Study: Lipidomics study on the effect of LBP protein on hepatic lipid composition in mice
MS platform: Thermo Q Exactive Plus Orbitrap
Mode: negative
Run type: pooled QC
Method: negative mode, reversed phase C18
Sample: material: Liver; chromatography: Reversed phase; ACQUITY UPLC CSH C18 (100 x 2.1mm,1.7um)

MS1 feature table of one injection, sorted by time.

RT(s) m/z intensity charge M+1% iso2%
476 828.481 3.3e5 1 55 -
477 686.477 8.2e5 1 43 -
477 813.490 4.7e5 1 49 -
477 758.498 1.2e5 - - -
477 232.931 7.6e4 - - -
478 791.533 4.7e5 1 55 -
478 742.504 4.0e5 1 41 -
478 718.483 3.5e5 - - -
478 201.113 1.3e5 - - -
478 1518.047 1.0e5 - - -
478 309.207 9.4e4 - - -
478 216.007 9.0e4 - - -
478 865.575 8.3e4 - - -
480 604.495 2.4e5 - - -
480 1527.063 1.8e5 1 98 52
480 870.587 1.6e5 - - -
480 215.128 1.5e5 - - -
480 257.939 1.3e5 - - -
480 756.519 1.1e5 - - -
480 242.176 9.9e4 - - -
480 229.144 8.7e4 - - -
480 221.154 7.3e4 - - -
481 206.640 1.1e6 2 14 -
481 763.562 1.1e6 1 46 -
481 1608.121 1.1e6 1 104 56
481 766.539 7.4e5 1 41 -
481 206.891 5.3e5 - - -
481 206.646 4.5e5 2 20 -
481 1582.108 2.7e5 1 88 52
481 206.897 2.1e5 - - -
481 836.524 1.9e5 - - -
481 1530.055 1.5e5 - - -
481 854.590 1.5e5 - - -
481 1553.081 1.4e5 1 113 -
481 1568.069 1.3e5 1 73 -
481 1676.110 1.2e5 1 111 -
481 243.196 9.4e4 - - -
481 291.041 8.8e4 - - -
481 818.534 8.7e4 - - -
481 910.522 7.9e4 - - -
482 733.482 1.0e6 - - -
482 778.569 4.4e5 1 43 -
482 901.580 1.9e5 - - -
482 849.557 1.6e5 - - -
482 816.483 1.5e5 - - -
482 956.518 1.1e5 - - -
484 1189.757 6.5e5 1 84 -
484 301.223 2.3e5 - - -
484 723.497 1.6e5 1 69 -
484 880.532 1.0e5 - - -
484 839.505 1.0e5 1 72 -
485 961.606 8.8e5 1 59 19
485 969.611 7.8e5 1 71 -
485 1237.777 5.2e5 1 71 -
485 1227.747 4.8e5 1 67 -
485 962.537 1.9e5 1 49 -
485 1230.750 1.4e5 - - -
485 1352.756 1.4e5 - - -
485 843.547 1.4e5 - - -
486 734.485 4.4e5 1 38 -
486 926.593 3.4e5 1 58 -
486 780.480 2.6e5 1 43 -
486 744.498 1.5e5 - - -
486 1494.051 1.0e5 1 76 -
486 879.584 9.8e4 - - -
486 835.533 8.2e4 - - -
488 830.496 7.0e5 1 41 -
488 808.511 3.6e5 1 41 -
488 860.581 3.2e5 - - -
488 1398.811 1.8e5 1 84 -
488 784.550 1.6e5 1 44 -
488 844.538 7.5e4 - - -
489 804.479 3.6e5 1 39 -
489 1518.054 2.5e5 1 88 40
489 897.551 2.1e5 1 54 32
489 759.498 1.8e5 - - -
489 866.591 1.0e5 - - -
490 491.341 5.2e5 - - -
490 936.521 1.5e5 - - -
490 1068.669 1.2e5 - - -
490 230.020 7.7e4 - - -
492 868.532 1.4e6 - - -
492 797.535 1.3e6 1 47 -
492 200.136 7.8e5 - - -
492 1556.090 7.7e5 1 93 -
492 200.387 3.7e5 - - -
492 200.142 3.4e5 - - -
492 870.547 2.6e5 - - -
492 1582.106 1.8e5 - - -
492 639.497 1.8e5 - - -
493 902.591 2.8e5 1 51 -
493 806.537 1.5e5 - - -
493 1546.084 1.2e5 - - -
495 815.532 1.3e6 1 56 16
495 1606.106 7.3e5 1 87 47
496 1594.106 2.2e5 - - -
498 840.533 6.1e5 - - -
498 213.393 1.9e5 - - -
499 212.897 1.4e6 - - -
499 893.569 2.9e5 - - -
